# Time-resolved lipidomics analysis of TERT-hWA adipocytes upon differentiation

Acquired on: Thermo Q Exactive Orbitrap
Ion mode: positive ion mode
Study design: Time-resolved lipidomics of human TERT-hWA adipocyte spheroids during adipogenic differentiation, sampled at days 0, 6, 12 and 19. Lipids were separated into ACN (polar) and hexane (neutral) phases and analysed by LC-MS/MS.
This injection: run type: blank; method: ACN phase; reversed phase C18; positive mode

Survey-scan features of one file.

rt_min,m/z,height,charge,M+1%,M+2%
15.46,562.521,4.5e4,-,-,-
15.46,276.120,4.4e4,-,-,-
15.46,278.132,4.0e4,-,-,-
15.46,341.195,3.9e4,-,-,-
15.46,631.810,3.8e4,-,-,-
15.46,295.943,3.6e4,-,-,-
15.46,799.644,3.5e4,-,-,-
15.50,322.296,4.2e4,-,-,-
15.50,279.121,3.8e4,-,-,-
15.50,582.863,3.7e4,-,-,-
15.55,630.806,3.7e4,-,-,-
15.59,495.835,4.3e4,-,-,-
15.64,285.243,3.9e4,-,-,-
15.64,373.140,3.7e4,-,-,-
15.64,489.877,3.7e4,-,-,-
15.68,271.033,9.3e4,-,-,-
15.68,555.177,3.8e4,-,-,-
15.73,330.170,4.6e4,-,-,-
15.73,272.942,3.9e4,-,-,-
15.78,384.348,3.6e4,-,-,-
15.82,320.244,4.2e4,-,-,-
15.86,468.891,5.0e4,-,-,-
15.86,326.254,4.1e4,-,-,-
15.86,665.462,3.9e4,-,-,-
15.86,439.873,3.7e4,-,-,-
15.86,750.560,3.6e4,-,-,-
15.86,407.280,3.4e4,-,-,-
15.91,392.229,3.5e4,-,-,-
15.91,321.206,3.4e4,-,-,-
15.91,628.194,3.4e4,-,-,-
15.91,399.200,3.4e4,-,-,-
15.91,284.186,3.2e4,-,-,-
15.95,480.159,4.3e4,-,-,-
16.00,311.220,4.2e4,-,-,-
16.00,346.032,3.9e4,-,-,-
16.00,381.341,3.5e4,-,-,-
16.04,276.181,4.6e4,-,-,-
16.04,672.778,4.5e4,-,-,-
16.04,353.157,3.9e4,-,-,-
16.04,258.207,3.8e4,-,-,-
16.04,319.285,3.6e4,-,-,-
16.09,688.201,4.6e4,-,-,-
16.09,286.275,4.3e4,-,-,-
16.09,625.850,4.1e4,-,-,-
16.09,351.178,3.9e4,-,-,-
16.09,470.246,3.7e4,-,-,-
16.13,536.879,4.4e4,-,-,-
16.18,572.437,3.6e4,-,-,-
16.22,672.526,4.3e4,-,-,-
16.22,432.919,4.1e4,-,-,-
16.22,344.035,3.6e4,-,-,-
16.31,613.184,5.0e4,-,-,-
16.31,562.819,3.9e4,-,-,-
16.36,429.320,4.3e4,-,-,-
16.36,271.227,3.8e4,-,-,-
16.36,368.872,3.2e4,-,-,-
16.40,555.177,4.2e4,-,-,-
16.40,253.105,4.0e4,-,-,-
16.40,283.176,3.9e4,-,-,-
16.40,693.838,3.9e4,-,-,-
16.40,562.521,3.9e4,-,-,-
16.40,578.543,3.3e4,-,-,-
16.45,402.358,5.4e4,-,-,-
16.45,480.159,4.2e4,-,-,-
16.45,703.868,3.7e4,-,-,-
16.49,489.877,4.3e4,-,-,-
16.49,353.194,3.5e4,-,-,-
16.49,348.202,3.5e4,-,-,-
16.53,365.346,4.1e4,-,-,-
16.53,300.254,4.0e4,-,-,-
16.58,647.560,1.0e5,-,-,-
16.58,279.180,3.8e4,-,-,-
16.58,343.116,3.8e4,-,-,-
16.58,742.763,3.5e4,-,-,-
16.62,309.284,4.7e4,-,-,-
16.67,285.243,4.4e4,-,-,-
16.67,688.202,3.7e4,-,-,-
16.71,563.822,4.4e4,-,-,-
16.71,750.560,3.8e4,-,-,-
16.76,289.141,4.6e4,-,-,-
16.80,310.223,5.3e4,-,-,-
16.80,353.158,4.3e4,-,-,-
16.84,320.244,4.6e4,-,-,-
16.84,310.201,4.5e4,-,-,-
16.84,350.218,4.2e4,-,-,-
16.84,285.169,4.0e4,-,-,-
16.89,439.873,4.2e4,-,-,-
16.93,920.313,1.1e5,1,93,65
16.93,268.155,6.5e4,-,-,-
16.98,495.835,4.3e4,-,-,-
16.98,557.864,3.6e4,-,-,-
16.98,441.211,3.5e4,-,-,-
17.02,732.618,1.2e5,1,46,-
17.02,312.253,3.8e4,-,-,-
17.07,271.227,4.7e4,-,-,-
17.07,279.121,4.3e4,-,-,-
17.07,265.105,4.2e4,-,-,-
17.07,279.180,4.2e4,-,-,-
17.07,258.207,3.7e4,-,-,-
17.11,431.238,4.7e4,-,-,-
17.11,300.114,4.2e4,-,-,-
17.11,463.132,3.6e4,-,-,-
17.15,721.579,6.2e4,-,-,-
17.15,393.288,4.9e4,-,-,-
17.15,628.194,3.7e4,-,-,-
17.15,286.275,3.7e4,-,-,-
17.20,702.537,4.8e4,-,-,-
17.20,327.382,4.5e4,-,-,-
17.20,845.801,4.4e4,-,-,-
17.20,432.919,4.1e4,-,-,-
17.20,659.515,3.9e4,-,-,-
17.20,750.560,3.8e4,-,-,-
17.20,319.285,3.7e4,-,-,-
17.24,601.472,4.4e4,-,-,-
17.24,328.248,3.9e4,-,-,-
17.29,322.223,4.7e4,-,-,-
17.29,672.779,4.6e4,-,-,-
17.29,625.850,4.0e4,-,-,-
17.33,489.877,4.7e4,-,-,-
17.33,480.159,4.6e4,-,-,-
17.33,563.371,3.8e4,-,-,-
17.33,348.202,3.7e4,-,-,-
17.38,803.544,5.0e4,-,-,-
17.38,341.267,3.8e4,-,-,-
17.42,318.228,4.0e4,-,-,-
17.42,353.194,3.9e4,-,-,-
17.42,295.943,3.8e4,-,-,-
17.46,285.243,4.9e4,-,-,-
17.51,420.260,5.1e4,-,-,-
17.51,385.293,3.9e4,-,-,-
17.55,563.823,4.8e4,-,-,-
17.60,399.200,4.1e4,-,-,-
17.60,432.281,3.2e4,-,-,-
17.64,344.035,3.5e4,-,-,-
17.68,427.246,4.5e4,-,-,-
17.68,468.891,4.3e4,-,-,-
17.68,271.227,3.6e4,-,-,-
17.73,272.259,4.8e4,-,-,-
17.82,336.238,4.3e4,-,-,-
17.82,300.114,3.8e4,-,-,-
17.82,674.775,3.7e4,-,-,-
17.86,693.837,4.7e4,-,-,-
17.86,273.139,4.3e4,-,-,-
17.86,289.141,4.2e4,-,-,-
17.86,320.244,4.1e4,-,-,-
17.91,538.801,5.2e4,-,-,-
17.91,316.212,4.6e4,-,-,-
17.91,295.943,4.2e4,-,-,-
17.91,357.204,4.1e4,-,-,-
17.91,301.163,4.0e4,-,-,-
17.91,283.176,3.9e4,-,-,-
17.91,697.850,3.7e4,-,-,-
17.95,379.253,4.3e4,-,-,-
17.95,283.973,3.5e4,-,-,-
17.99,672.527,4.1e4,-,-,-
17.99,274.189,4.0e4,-,-,-
17.99,575.848,3.5e4,-,-,-
18.04,888.767,4.2e4,-,-,-
18.04,740.766,4.1e4,-,-,-
18.04,315.150,4.0e4,-,-,-
18.04,703.868,3.9e4,-,-,-
18.04,625.850,3.9e4,-,-,-
18.08,378.901,9.4e4,-,-,-
18.08,258.207,4.2e4,-,-,-
18.08,322.296,3.8e4,-,-,-
18.13,359.859,4.0e4,-,-,-
18.17,536.879,3.8e4,-,-,-
18.17,291.194,3.5e4,-,-,-
18.22,348.202,3.7e4,-,-,-
18.26,555.178,4.0e4,-,-,-
18.30,421.889,4.9e4,-,-,-
18.35,538.146,4.2e4,-,-,-
18.35,613.184,4.0e4,-,-,-
18.39,1032.774,5.0e4,-,-,-
18.39,855.830,4.1e4,-,-,-
18.44,441.211,3.8e4,-,-,-
18.48,750.795,1.1e5,-,-,-
18.48,601.473,4.5e4,-,-,-
18.48,750.560,4.0e4,-,-,-
18.53,295.190,4.6e4,-,-,-
18.53,688.522,3.8e4,-,-,-
18.53,321.241,3.7e4,-,-,-
18.53,267.232,3.4e4,-,-,-
18.53,379.253,3.3e4,-,-,-
18.57,309.284,5.5e4,-,-,-
18.57,289.141,4.4e4,-,-,-
18.57,338.232,4.2e4,-,-,-
18.66,489.877,4.9e4,-,-,-
18.70,426.842,4.0e4,-,-,-
18.75,320.244,5.1e4,-,-,-
18.75,480.159,5.0e4,-,-,-
18.75,432.919,4.4e4,-,-,-
18.79,258.170,5.4e4,-,-,-
18.84,304.212,4.5e4,-,-,-
18.84,613.184,3.8e4,-,-,-
18.84,563.371,3.8e4,-,-,-
18.88,399.179,6.4e4,-,-,-
18.88,300.114,4.6e4,-,-,-
18.88,601.473,4.3e4,-,-,-
18.88,298.246,4.3e4,-,-,-
18.93,329.230,6.5e4,-,-,-
18.93,439.873,4.5e4,-,-,-
18.93,330.264,4.0e4,-,-,-
18.93,346.032,3.9e4,-,-,-
18.93,301.163,3.7e4,-,-,-
18.97,264.929,8.5e4,-,-,-
18.97,702.537,4.9e4,-,-,-
18.97,316.212,4.7e4,-,-,-
18.97,384.348,3.8e4,-,-,-
19.02,606.788,5.3e4,-,-,-
19.02,283.176,5.1e4,-,-,-
19.02,665.461,4.7e4,-,-,-
19.02,288.225,3.8e4,-,-,-
19.06,964.786,7.3e4,-,-,-
19.06,567.893,7.1e4,-,-,-
19.06,274.171,5.7e4,-,-,-
19.06,456.231,5.7e4,-,-,-
19.06,319.285,4.7e4,-,-,-
19.11,252.051,4.3e4,-,-,-
19.15,820.779,7.2e4,-,-,-
19.15,438.350,4.2e4,-,-,-
19.15,572.437,3.8e4,-,-,-
19.15,307.152,3.7e4,-,-,-
19.19,441.211,4.9e4,-,-,-
19.19,268.199,3.9e4,-,-,-
19.24,974.815,6.6e4,-,-,-
19.28,285.965,4.3e4,-,-,-
19.28,956.755,3.9e4,-,-,-
19.28,279.194,3.5e4,-,-,-
19.33,273.139,4.8e4,-,-,-
19.33,253.121,3.9e4,-,-,-
19.37,285.243,5.9e4,-,-,-
19.37,556.944,5.5e4,-,-,-
19.37,628.194,4.4e4,-,-,-
19.42,332.916,6.2e4,-,-,-
19.42,310.201,5.8e4,-,-,-
19.42,582.863,4.2e4,-,-,-
19.42,328.249,3.9e4,-,-,-
19.46,468.891,5.0e4,-,-,-
19.46,432.919,4.4e4,-,-,-
19.46,426.219,4.2e4,-,-,-
19.46,267.232,4.0e4,-,-,-
19.46,1042.802,3.9e4,-,-,-
19.50,438.349,4.7e4,-,-,-
19.55,825.696,6.8e4,-,-,-
19.55,820.740,6.2e4,-,-,-
19.55,480.159,5.2e4,-,-,-
19.55,697.850,4.6e4,-,-,-
19.55,319.285,4.2e4,-,-,-
19.55,288.225,4.2e4,-,-,-
19.59,321.206,4.5e4,-,-,-
19.59,761.825,4.3e4,-,-,-
19.59,408.333,4.3e4,-,-,-
19.59,289.178,4.0e4,-,-,-
19.59,338.342,3.8e4,-,-,-
19.64,355.282,6.5e4,-,-,-
19.64,845.801,4.9e4,-,-,-
19.68,700.629,1.3e5,1,53,-
19.68,898.790,1.3e5,1,46,-
19.68,903.741,1.0e5,-,-,-
19.68,276.217,5.1e4,-,-,-
19.68,279.180,5.1e4,-,-,-
19.68,252.217,5.0e4,-,-,-
19.68,316.212,4.7e4,-,-,-
19.68,346.032,4.3e4,-,-,-
19.73,851.711,5.9e4,-,-,-
19.73,258.207,4.9e4,-,-,-
19.73,368.425,4.9e4,-,-,-
19.77,846.756,5.5e4,-,-,-
19.77,674.776,4.2e4,-,-,-
19.81,877.727,1.1e5,1,77,-
19.81,872.771,1.0e5,1,54,-
19.81,306.192,5.8e4,-,-,-
19.81,615.581,4.5e4,-,-,-
19.81,321.240,4.4e4,-,-,-
19.81,318.119,3.8e4,-,-,-
19.86,886.769,6.8e4,-,-,-
19.86,787.842,6.3e4,-,-,-
19.86,538.801,5.5e4,-,-,-
19.86,421.889,5.0e4,-,-,-
19.86,320.244,4.8e4,-,-,-
19.86,295.190,4.2e4,-,-,-
19.86,613.184,4.1e4,-,-,-
19.86,555.177,4.1e4,-,-,-
19.90,431.238,4.5e4,-,-,-
19.90,855.830,4.4e4,-,-,-
19.90,315.150,4.1e4,-,-,-
19.95,446.889,8.5e4,-,-,-
19.95,295.943,4.9e4,-,-,-
19.95,273.139,4.3e4,-,-,-
19.95,344.035,4.0e4,-,-,-
19.99,693.837,5.1e4,-,-,-
19.99,334.295,4.4e4,-,-,-
19.99,339.179,3.7e4,-,-,-
20.04,896.799,1.1e5,-,-,-
20.04,357.204,4.2e4,-,-,-
20.04,322.223,4.0e4,-,-,-
20.08,682.807,1.3e5,-,-,-
20.08,431.918,1.1e5,-,-,-
20.08,336.238,3.8e4,-,-,-
20.08,341.094,3.7e4,-,-,-
20.08,478.928,3.5e4,-,-,-
20.12,583.880,1.3e5,-,-,-
20.12,641.839,9.1e4,-,-,-
20.12,352.103,6.5e4,-,-,-
20.12,538.147,4.8e4,-,-,-
20.12,352.234,4.8e4,-,-,-
20.12,507.860,4.1e4,-,-,-
20.17,626.845,1.2e5,-,-,-
20.17,762.821,7.4e4,-,-,-
20.17,635.880,5.3e4,-,-,-
20.17,368.292,4.0e4,-,-,-
20.17,638.657,4.0e4,-,-,-
20.21,285.965,4.9e4,-,-,-
20.21,379.253,4.8e4,-,-,-
20.21,737.555,4.7e4,-,-,-
20.21,306.944,4.3e4,-,-,-
20.26,283.973,4.0e4,-,-,-
20.30,344.186,4.8e4,-,-,-
20.30,665.461,4.6e4,-,-,-
20.30,286.274,4.5e4,-,-,-
20.30,350.218,4.4e4,-,-,-
20.30,438.350,3.7e4,-,-,-
20.34,906.827,9.2e4,-,-,-
20.34,427.246,5.0e4,-,-,-
20.34,888.767,4.5e4,-,-,-
20.34,400.298,3.8e4,-,-,-
20.39,409.272,6.2e4,-,-,-
20.44,499.906,8.5e4,-,-,-
20.44,536.804,6.0e4,-,-,-
20.48,563.822,5.3e4,-,-,-
20.48,334.223,5.0e4,-,-,-
20.48,326.254,4.9e4,-,-,-
20.48,283.176,4.1e4,-,-,-
20.48,407.280,3.6e4,-,-,-
20.52,309.284,5.7e4,-,-,-
20.52,468.890,4.9e4,-,-,-
20.52,432.919,4.0e4,-,-,-
20.57,295.943,5.7e4,-,-,-
20.57,353.194,4.8e4,-,-,-
20.61,300.181,5.3e4,-,-,-
20.61,355.173,3.8e4,-,-,-
20.61,291.157,3.8e4,-,-,-
20.66,289.141,5.2e4,-,-,-
20.66,287.962,4.6e4,-,-,-
20.66,761.825,4.5e4,-,-,-
20.66,341.094,4.2e4,-,-,-
20.70,310.913,6.3e4,-,-,-
20.70,750.560,4.8e4,-,-,-
20.70,298.246,4.5e4,-,-,-
20.70,368.292,4.5e4,-,-,-
20.70,321.241,4.1e4,-,-,-
20.75,895.717,8.2e4,1,71,-
20.75,803.545,4.3e4,-,-,-
20.79,827.710,6.3e4,-,-,-
20.79,489.877,6.0e4,-,-,-
20.79,954.757,5.2e4,-,-,-
20.84,684.804,9.4e4,-,-,-
20.84,713.558,7.8e4,-,-,-
20.84,751.514,6.3e4,-,-,-
20.84,326.254,4.7e4,-,-,-
20.84,289.178,4.1e4,-,-,-
20.88,822.755,6.8e4,-,-,-
20.92,384.348,5.0e4,-,-,-
20.92,319.285,4.8e4,-,-,-
20.92,672.779,4.5e4,-,-,-
20.97,321.206,5.1e4,-,-,-
20.97,448.351,5.1e4,-,-,-
20.97,560.424,4.6e4,-,-,-
20.97,631.810,4.2e4,-,-,-
20.97,855.830,4.1e4,-,-,-
21.01,796.740,7.7e4,-,-,-
21.01,801.696,6.8e4,-,-,-
21.01,665.462,4.5e4,-,-,-
21.06,464.294,4.4e4,-,-,-
21.10,279.180,4.9e4,-,-,-
21.10,328.248,4.7e4,-,-,-
21.15,719.855,7.8e4,-,-,-
21.15,562.521,4.3e4,-,-,-
21.15,349.237,4.0e4,-,-,-
21.19,427.246,5.2e4,-,-,-
21.19,803.544,4.7e4,-,-,-
21.19,357.204,4.5e4,-,-,-
21.19,341.267,4.2e4,-,-,-
21.23,439.872,5.5e4,-,-,-
21.23,381.341,4.7e4,-,-,-
21.28,300.181,5.2e4,-,-,-
21.28,272.259,4.7e4,-,-,-
21.28,257.212,4.1e4,-,-,-
21.28,426.219,4.0e4,-,-,-
21.32,693.837,4.2e4,-,-,-
21.37,845.801,5.1e4,-,-,-
21.37,368.292,4.8e4,-,-,-
21.37,833.243,4.5e4,-,-,-
21.37,555.177,4.1e4,-,-,-
21.41,563.371,4.4e4,-,-,-
21.41,338.232,4.3e4,-,-,-
21.41,344.186,4.2e4,-,-,-
21.41,359.859,3.8e4,-,-,-
21.45,429.320,6.2e4,-,-,-
